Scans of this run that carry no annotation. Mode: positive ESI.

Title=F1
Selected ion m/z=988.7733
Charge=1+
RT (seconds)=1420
# m/z | Intensität
308.3807 | 100
406.3237 | 35
583.5721 | 24
591.6512 | 20
592.5966 | 55
681.5462 | 48
890.8752 | 41
930.7703 | 19
971.6743 | 14
988.7606 | 47

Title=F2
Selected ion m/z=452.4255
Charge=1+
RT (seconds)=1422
# m/z | Intensität
451.3339 | 1
451.4138 | 30
452.3446 | 5
452.4256 | 100

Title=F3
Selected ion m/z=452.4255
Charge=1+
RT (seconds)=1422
# m/z | Intensität
327.1790 | 1
356.3057 | 1
434.3330 | 1
435.4386 | 4
452.4188 | 100

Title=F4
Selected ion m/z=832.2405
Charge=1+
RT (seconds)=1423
# m/z | Intensität
149.0453 | 30
221.0851 | 33
225.0436 | 20
239.0957 | 29
281.0520 | 24
285.0106 | 22
299.0626 | 51
355.0710 | 100
359.0294 | 29
415.0379 | 23

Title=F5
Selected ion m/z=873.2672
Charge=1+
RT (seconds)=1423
# m/z | Intensität
513.1918 | 16
574.8177 | 28
688.5297 | 13
731.8013 | 100
732.6776 | 56
814.5441 | 72
829.5629 | 93
830.5354 | 34
854.6412 | 33
863.6006 | 18

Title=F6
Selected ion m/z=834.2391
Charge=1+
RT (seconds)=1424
# m/z | Intensität
149.0451 | 55
221.0848 | 46
225.0435 | 31
239.0955 | 42
281.0516 | 28
299.0623 | 59
355.0706 | 100
356.0714 | 47
357.0687 | 74
359.0289 | 30

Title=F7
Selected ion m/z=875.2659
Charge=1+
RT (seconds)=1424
# m/z | Intensität
184.1999 | 61
456.4380 | 54
535.3798 | 25
568.6107 | 18
620.9182 | 19
689.7274 | 82
690.3727 | 22
815.8545 | 100
831.0238 | 19
855.9028 | 60

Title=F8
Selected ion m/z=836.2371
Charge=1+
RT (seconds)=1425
# m/z | Intensität
149.0453 | 41
221.0844 | 27
299.0624 | 34
301.0597 | 35
355.0703 | 45
356.0705 | 34
357.0686 | 71
358.0685 | 29
652.6007 | 100
776.5933 | 40

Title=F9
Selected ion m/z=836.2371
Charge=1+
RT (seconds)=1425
# m/z | Intensität
280.9799 | 18
281.9722 | 11
283.0312 | 16
355.0331 | 45
356.0490 | 41
357.0239 | 88
358.0248 | 34
359.0894 | 28
776.5889 | 100
777.6018 | 46

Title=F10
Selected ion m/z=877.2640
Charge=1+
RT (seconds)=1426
# m/z | Intensität
184.1187 | 32
219.0422 | 14
283.2391 | 11
669.4169 | 16
691.3887 | 7
735.6472 | 100
736.6612 | 58
773.5854 | 39
799.9479 | 9
818.7365 | 20

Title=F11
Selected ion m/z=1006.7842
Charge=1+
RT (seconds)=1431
# m/z | Intensität
282.2690 | 100
402.1534 | 19
403.2424 | 19
418.5064 | 13
430.2778 | 10
625.5494 | 11
627.5087 | 19
724.3488 | 10
725.5320 | 25
763.3994 | 13

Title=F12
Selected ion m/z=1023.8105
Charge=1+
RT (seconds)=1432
# m/z | Intensität
377.2184 | 21
394.1255 | 21
417.0374 | 19
419.2557 | 24
586.5659 | 18
627.3901 | 33
710.3991 | 22
740.3784 | 44
965.5403 | 100
1005.9742 | 40

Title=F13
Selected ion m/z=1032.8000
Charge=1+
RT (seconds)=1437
# m/z | Intensität
308.1897 | 100
406.1332 | 25
429.2614 | 10
627.5771 | 28
723.4120 | 6
724.4716 | 12
725.4023 | 12
911.6359 | 7
918.6401 | 6
934.8362 | 30

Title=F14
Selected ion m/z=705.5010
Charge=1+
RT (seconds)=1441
# m/z | Intensität
327.0786 | 16
328.0822 | 10
453.2196 | 37
454.2231 | 50
579.3607 | 29
580.3639 | 100

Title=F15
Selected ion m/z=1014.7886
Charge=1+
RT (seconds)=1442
# m/z | Intensität
282.2683 | 19
310.2656 | 14
556.5692 | 8
635.4822 | 15
705.5934 | 31
733.3700 | 100
851.7287 | 28
852.6603 | 44
916.9333 | 74
996.6066 | 11

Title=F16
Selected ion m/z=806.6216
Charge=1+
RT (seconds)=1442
# m/z | Intensität
183.9912 | 21
278.3298 | 27
626.6212 | 100
628.8211 | 16
644.6826 | 18
665.5220 | 11
763.6600 | 23
788.1008 | 23
788.7959 | 11
789.4023 | 8

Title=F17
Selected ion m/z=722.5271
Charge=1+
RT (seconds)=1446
# m/z | Intensität
329.2218 | 14
364.3167 | 15
582.7637 | 20
590.3824 | 11
596.2173 | 73
600.8224 | 11
602.5474 | 11
604.6381 | 17
704.6784 | 53
705.5844 | 100

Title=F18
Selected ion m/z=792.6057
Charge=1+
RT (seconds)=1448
# m/z | Intensität
184.1124 | 24
262.2944 | 23
493.5288 | 11
583.5138 | 8
607.5111 | 42
612.5812 | 100
630.7061 | 37
651.7363 | 8
667.6636 | 8
705.3776 | 11

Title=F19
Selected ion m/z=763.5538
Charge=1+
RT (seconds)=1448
# m/z | Intensität
184.0579 | 100
283.1597 | 32
421.4264 | 33
431.1391 | 60
432.0735 | 33
506.5640 | 42
507.2699 | 53
508.0981 | 42
617.6666 | 32
622.6380 | 50

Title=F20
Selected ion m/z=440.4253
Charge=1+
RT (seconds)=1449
# m/z | Intensität
439.3176 | 1
439.4135 | 29
440.3296 | 8
440.4254 | 100
440.4752 | 1
440.5011 | 2
440.5346 | 1

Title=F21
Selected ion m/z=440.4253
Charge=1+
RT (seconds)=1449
# m/z | Intensität
244.2391 | 59
306.2553 | 21
327.2023 | 46
328.2085 | 86
380.2623 | 21
383.2153 | 24
384.2065 | 89
422.3469 | 64
423.4190 | 100

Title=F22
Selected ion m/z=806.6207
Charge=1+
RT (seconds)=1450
# m/z | Intensität
102.1279 | 79
123.1169 | 4
184.0735 | 25
186.0796 | 9
252.2693 | 10
264.2690 | 100
278.2842 | 25
282.2797 | 9
359.2837 | 4
628.6415 | 4

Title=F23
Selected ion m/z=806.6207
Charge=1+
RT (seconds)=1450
# m/z | Intensität
184.0324 | 5
264.2010 | 48
278.3167 | 11
626.6011 | 100
628.7473 | 22
644.0560 | 3
644.7515 | 29
763.7061 | 7
771.5241 | 4
788.7679 | 4

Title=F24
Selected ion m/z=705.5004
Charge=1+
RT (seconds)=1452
# m/z | Intensität
453.2657 | 13
578.7007 | 6
579.5194 | 100
580.1269 | 40

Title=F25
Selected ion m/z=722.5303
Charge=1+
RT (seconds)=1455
# m/z | Intensität
282.2516 | 100
329.2249 | 10
369.2155 | 12
555.4095 | 13
581.2947 | 25
582.4308 | 30
595.4131 | 28
596.4429 | 38
704.8625 | 20
705.5468 | 15

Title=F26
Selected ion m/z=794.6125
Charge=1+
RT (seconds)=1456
# m/z | Intensität
173.1429 | 24
184.0000 | 46
264.2354 | 39
614.6295 | 51
616.9253 | 27
632.6519 | 29
705.8458 | 58
706.4717 | 100
707.3687 | 30
776.6031 | 74

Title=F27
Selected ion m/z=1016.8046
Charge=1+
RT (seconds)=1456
# m/z | Intensität
308.2133 | 100
310.2901 | 16
406.1971 | 11
558.5425 | 11
609.5187 | 17
611.5751 | 52
625.4425 | 15
707.4977 | 16
709.5865 | 74
918.7562 | 40

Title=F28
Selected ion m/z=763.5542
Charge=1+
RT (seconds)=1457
# m/z | Intensität
187.0768 | 50
277.2903 | 38
430.1187 | 100
434.1960 | 41
500.2634 | 46
595.0062 | 42
596.7574 | 37
622.5858 | 67
703.3888 | 36
746.5005 | 58

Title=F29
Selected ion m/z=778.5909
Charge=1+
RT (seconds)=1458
# m/z | Intensität
184.0293 | 60
185.0624 | 30
292.2592 | 25
392.3694 | 35
637.6404 | 25
705.5535 | 100
743.4902 | 85
760.4140 | 37
761.4747 | 35
778.5975 | 94

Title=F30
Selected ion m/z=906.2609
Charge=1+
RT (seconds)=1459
# m/z | Intensität
149.0454 | 42
221.0851 | 49
225.0437 | 42
239.0959 | 43
285.0107 | 29
299.0628 | 55
341.0190 | 38
355.0712 | 100
359.0297 | 88
429.0901 | 36

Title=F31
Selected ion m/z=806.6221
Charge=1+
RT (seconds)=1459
# m/z | Intensität
99.9129 | 4
102.1278 | 100
184.0739 | 11
200.8799 | 4
252.2700 | 4
262.2548 | 4
264.2692 | 40
278.2847 | 9
412.3518 | 3
754.6125 | 4

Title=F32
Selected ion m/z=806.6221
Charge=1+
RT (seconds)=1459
# m/z | Intensität
264.2127 | 18
276.3014 | 6
278.2595 | 8
626.7220 | 100
629.0729 | 11
639.5555 | 9
644.7568 | 23
665.7861 | 8
702.7554 | 8
763.3763 | 13

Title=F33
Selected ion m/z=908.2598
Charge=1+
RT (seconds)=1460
# m/z | Intensität
149.0453 | 73
221.0852 | 77
225.0438 | 65
239.0958 | 58
299.0629 | 69
355.0711 | 100
356.0724 | 51
357.0690 | 62
359.0297 | 100
361.0273 | 57

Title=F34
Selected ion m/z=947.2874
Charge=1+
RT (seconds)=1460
# m/z | Intensität
530.3517 | 42
564.5100 | 75
598.5942 | 94
631.6315 | 38
710.7117 | 21
835.9404 | 100
875.1357 | 78
888.2911 | 61
929.6745 | 48

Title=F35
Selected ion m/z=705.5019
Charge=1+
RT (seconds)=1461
# m/z | Intensität
453.2704 | 14
579.3612 | 94
579.9804 | 100

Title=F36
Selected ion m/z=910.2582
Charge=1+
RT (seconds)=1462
# m/z | Intensität
149.0452 | 91
221.0851 | 77
225.0432 | 59
239.0959 | 61
299.0624 | 55
355.0700 | 59
356.0713 | 63
357.0690 | 100
359.0282 | 74
361.0275 | 90

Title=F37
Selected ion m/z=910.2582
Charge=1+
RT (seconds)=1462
# m/z | Intensität
341.0047 | 20
342.9948 | 27
355.0482 | 26
356.0971 | 19
357.0236 | 37
429.0905 | 52
430.0745 | 49
431.0652 | 100
432.0563 | 54
433.1170 | 36

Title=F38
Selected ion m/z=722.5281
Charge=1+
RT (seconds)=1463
# m/z | Intensität
364.3755 | 11
456.2554 | 11
580.8553 | 23
581.5958 | 49
582.4913 | 64
594.4181 | 22
595.5045 | 72
596.4316 | 100
704.8922 | 19
705.6387 | 16

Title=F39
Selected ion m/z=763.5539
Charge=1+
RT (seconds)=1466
# m/z | Intensität
210.2129 | 32
283.0229 | 56
340.2141 | 56
343.2331 | 35
432.1160 | 100
504.9370 | 38
604.5974 | 33
622.6208 | 51
635.6806 | 41
745.7683 | 36

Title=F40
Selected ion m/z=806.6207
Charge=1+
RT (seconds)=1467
# m/z | Intensität
184.1202 | 44
185.2010 | 31
262.2444 | 30
351.1488 | 23
626.6511 | 100
629.0546 | 31
644.4795 | 55
681.5657 | 69
682.8751 | 36
789.6324 | 33

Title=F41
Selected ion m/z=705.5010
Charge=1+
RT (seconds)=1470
# m/z | Intensität
327.0792 | 21
453.2204 | 62
579.3616 | 100
705.5027 | 78

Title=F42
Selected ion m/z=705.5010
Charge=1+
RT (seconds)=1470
# m/z | Intensität
453.2617 | 12
579.4922 | 100
580.1142 | 36

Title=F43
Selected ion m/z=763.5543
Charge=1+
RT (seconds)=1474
# m/z | Intensität
233.2399 | 96
282.2401 | 58
287.1130 | 74
290.1824 | 56
335.3145 | 74
506.1386 | 83
633.3884 | 75
637.4624 | 80
639.7004 | 55
746.4320 | 100

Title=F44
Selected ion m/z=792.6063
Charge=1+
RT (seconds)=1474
# m/z | Intensität
294.3350 | 26
567.5883 | 21
606.7396 | 33
607.7039 | 47
703.7025 | 21
704.3511 | 44
705.6664 | 100
757.6061 | 23
773.8186 | 33
783.3888 | 30

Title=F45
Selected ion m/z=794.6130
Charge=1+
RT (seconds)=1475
# m/z | Intensität
264.3220 | 66
614.5471 | 100
616.6936 | 20
632.6921 | 26
653.6834 | 16
670.6484 | 36
706.5646 | 75
764.5419 | 35
776.6089 | 18
784.9489 | 16

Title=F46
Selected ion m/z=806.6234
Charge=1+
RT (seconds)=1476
# m/z | Intensität
277.1842 | 18
303.0429 | 15
586.3359 | 12
626.8239 | 17
633.6984 | 23
663.5174 | 27
664.6982 | 26
665.7457 | 100
781.9886 | 17
788.4658 | 30

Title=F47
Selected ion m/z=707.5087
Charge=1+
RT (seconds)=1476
# m/z | Intensität
327.0790 | 11
328.0824 | 12
329.0852 | 5
453.2202 | 16
454.2237 | 43
455.2268 | 29
579.3613 | 9
580.3647 | 58
581.3679 | 80
707.5090 | 100

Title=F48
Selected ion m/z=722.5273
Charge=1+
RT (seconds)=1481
# m/z | Intensität
455.0895 | 10
469.2761 | 8
580.4077 | 11
581.3271 | 25
582.5392 | 26
594.3782 | 15
595.5398 | 29
596.4925 | 100
664.4760 | 6
705.3673 | 33

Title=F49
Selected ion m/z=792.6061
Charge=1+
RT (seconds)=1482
# m/z | Intensität
247.0872 | 12
260.1675 | 20
396.4750 | 12
498.2894 | 9
535.4752 | 6
547.6802 | 8
607.7231 | 100
612.7057 | 4
705.6004 | 57
774.0543 | 18

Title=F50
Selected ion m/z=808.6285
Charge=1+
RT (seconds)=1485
# m/z | Intensität
184.0158 | 38
440.7866 | 32
448.4655 | 36
684.5897 | 29
702.6046 | 42
705.6327 | 61
720.4598 | 56
773.7000 | 39
790.7744 | 100
791.7725 | 54

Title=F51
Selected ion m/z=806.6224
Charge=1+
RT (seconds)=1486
# m/z | Intensität
195.0883 | 13
234.0400 | 15
449.4857 | 18
566.4000 | 12
577.5358 | 28
621.4012 | 23
665.4606 | 15
682.7692 | 11
701.4626 | 25
702.3640 | 100

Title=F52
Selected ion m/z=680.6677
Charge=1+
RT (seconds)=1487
# m/z | Intensität
247.2052 | 19
514.4957 | 45
581.5381 | 19
593.4100 | 19
604.5601 | 47
622.5335 | 47
644.6694 | 25
662.7071 | 76
663.5640 | 64
680.6723 | 100

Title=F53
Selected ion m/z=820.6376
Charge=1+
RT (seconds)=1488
# m/z | Intensität
183.9576 | 51
184.9357 | 15
185.9797 | 8
262.1805 | 25
264.1811 | 32
628.6245 | 6
640.5864 | 100
642.6950 | 14
658.5760 | 21
801.7807 | 6

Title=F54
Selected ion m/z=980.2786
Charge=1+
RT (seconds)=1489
# m/z | Intensität
149.0452 | 73
221.0850 | 56
225.0433 | 56
239.0955 | 49
281.0517 | 47
299.0623 | 99
341.0182 | 42
355.0706 | 76
359.0292 | 100
415.0378 | 37

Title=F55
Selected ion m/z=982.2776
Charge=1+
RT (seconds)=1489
# m/z | Intensität
149.0452 | 95
221.0849 | 66
225.0436 | 64
239.0959 | 59
281.0522 | 54
299.0627 | 100
341.0186 | 40
355.0711 | 81
357.0683 | 44
359.0296 | 84

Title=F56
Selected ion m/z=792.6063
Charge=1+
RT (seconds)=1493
# m/z | Intensität
442.2087 | 21
605.6109 | 44
607.6034 | 100
651.8399 | 44
668.7291 | 29
705.5211 | 31
719.5170 | 38
762.4051 | 29
774.7643 | 35
792.6016 | 66

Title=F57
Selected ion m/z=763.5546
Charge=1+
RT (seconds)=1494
# m/z | Intensität
184.0797 | 34
282.1374 | 27
431.3752 | 27
506.3123 | 62
507.2784 | 32
649.6295 | 34
705.4575 | 29
720.4711 | 47
745.6121 | 40
746.5960 | 100

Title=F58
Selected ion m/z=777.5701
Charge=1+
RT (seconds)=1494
# m/z | Intensität
184.1765 | 100
290.1935 | 79
365.1057 | 74
392.4762 | 70
592.5089 | 49
610.5406 | 76
639.8202 | 59
758.5000 | 52
759.6398 | 85
760.4398 | 53

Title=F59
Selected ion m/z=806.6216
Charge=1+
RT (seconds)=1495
# m/z | Intensität
320.1879 | 9
425.4415 | 8
553.4983 | 7
665.5740 | 13
701.1886 | 25
702.3893 | 100
719.4761 | 8
724.3479 | 6
788.6616 | 10
789.4915 | 15

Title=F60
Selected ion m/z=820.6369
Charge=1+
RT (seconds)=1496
# m/z | Intensität
184.0044 | 100
185.1089 | 38
186.0501 | 13
635.6370 | 18
640.7352 | 27
642.7565 | 13
658.6952 | 13
801.7899 | 17
802.7286 | 16
803.6570 | 26

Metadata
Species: Homo sapiens
Acquired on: LTQ Orbitrap Velos
Preparation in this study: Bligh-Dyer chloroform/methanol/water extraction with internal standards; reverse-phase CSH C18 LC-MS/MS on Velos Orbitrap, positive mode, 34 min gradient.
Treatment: SARS-CoV-2 infection (USA-WA1/2020)
Strain: HEK293T-ACE2
Material: cells
Project: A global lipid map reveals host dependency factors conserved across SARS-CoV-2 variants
